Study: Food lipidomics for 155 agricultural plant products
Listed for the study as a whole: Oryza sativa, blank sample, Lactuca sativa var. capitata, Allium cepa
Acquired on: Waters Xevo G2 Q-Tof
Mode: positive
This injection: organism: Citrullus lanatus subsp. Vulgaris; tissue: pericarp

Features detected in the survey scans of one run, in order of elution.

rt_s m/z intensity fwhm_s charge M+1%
510 1270.020 4.7e2 4 1 44
510 904.807 3.8e2 3 - -
510 149.932 1.4e3 10 - -
510 836.761 7.6e2 3 - -
510 878.815 7.4e2 3 - -
510 427.376 4.3e2 3 - -
510 872.585 4.0e2 6 - -
510 852.819 3.9e2 4 - -
511 853.720 7.4e2 5 - -
511 865.763 3.8e2 4 - -
511 854.737 3.8e2 4 - -
511 923.810 3.3e2 3 - -
512 919.830 4.0e2 3 - -
512 811.753 1.4e3 11 - -
512 536.441 6.8e2 6 - -
512 1144.364 6.3e2 4 - -
512 114.094 5.5e2 4 - -
513 924.796 1.3e3 6 - -
513 877.798 8.2e2 3 - -
513 1142.367 5.5e2 4 1 87
513 925.795 1.2e3 3 - -
513 128.108 9.9e2 8 - -
513 967.843 6.1e2 2 - -
513 537.431 5.1e2 2 - -
513 142.125 4.2e2 5 - -
513 862.795 4.1e2 2 - -
513 839.774 3.4e2 8 - -
513 824.759 7.3e2 4 - -
513 217.198 5.7e2 4 - -
513 917.797 4.5e2 2 - -
513 890.821 1.3e3 3 - -
513 915.791 7.3e2 2 - -
513 918.826 6.9e2 2 - -
513 966.838 4.8e2 3 - -
513 892.826 3.2e2 3 - -
514 545.507 1.2e3 4 1 57
514 427.380 9.3e2 2 - -
514 183.150 9.3e2 8 - -
514 852.802 7.9e2 2 - -
514 917.845 6.0e2 2 - -
514 878.784 5.7e2 2 - -
514 853.787 4.7e2 3 - -
514 1145.375 3.6e2 5 - -
514 862.748 3.3e2 4 - -
514 151.122 5.4e2 2 - -
514 199.171 3.8e2 4 - -
514 676.607 3.2e2 4 - -
514 747.679 8.2e2 7 1 41
514 700.669 3.5e2 6 - -
515 877.785 9.3e2 4 - -
515 756.682 7.1e2 4 - -
515 812.763 5.4e2 9 - -
515 207.164 3.7e2 9 - -
515 767.681 3.2e2 3 - -
515 732.657 1.2e3 3 - -
515 756.548 5.8e2 2 - -
515 709.579 5.1e2 7 - -
515 838.786 4.6e2 7 - -
515 632.629 4.2e2 5 - -
515 880.724 4.0e2 3 - -
515 796.750 3.6e2 6 - -
516 802.708 8.7e2 3 1 40
516 715.679 8.3e2 6 - -
516 803.733 7.1e2 6 - -
516 195.126 3.3e2 3 - -
516 664.603 3.2e2 3 - -
517 871.572 6.8e2 8 1 42
517 279.239 5.1e2 4 - -
517 671.635 3.7e2 4 - -
517 718.649 9.3e2 5 - -
517 745.660 5.4e2 6 - -
517 760.674 4.0e2 3 - -
517 924.768 4.0e2 4 - -
517 781.484 3.1e2 4 - -
517 205.195 3.1e2 5 - -
518 712.662 1.1e3 4 1 52
518 824.762 1.0e3 3 - -
518 816.740 4.4e2 3 - -
518 706.625 9.4e2 3 - -
518 802.731 7.5e2 3 - -
518 396.373 5.8e2 5 - -
518 758.565 4.4e2 3 - -
518 137.107 3.3e2 6 - -
519 996.879 9.9e2 5 - -
519 1364.199 4.4e2 3 - -
519 879.811 3.3e2 3 - -
519 1035.876 1.3e3 3 - -
519 675.599 6.3e2 5 - -
519 155.122 4.7e2 3 - -
519 690.521 4.3e2 4 - -
519 411.392 3.6e2 8 - -
519 763.701 3.4e2 3 - -
519 781.494 3.3e2 4 - -
519 1035.887 1.1e3 5 - -
519 149.021 5.6e2 2 - -
519 879.738 5.1e2 1 - -
519 917.795 4.9e2 3 - -
519 151.127 4.5e2 7 - -
519 878.792 3.8e2 3 - -
519 171.138 3.6e2 2 - -
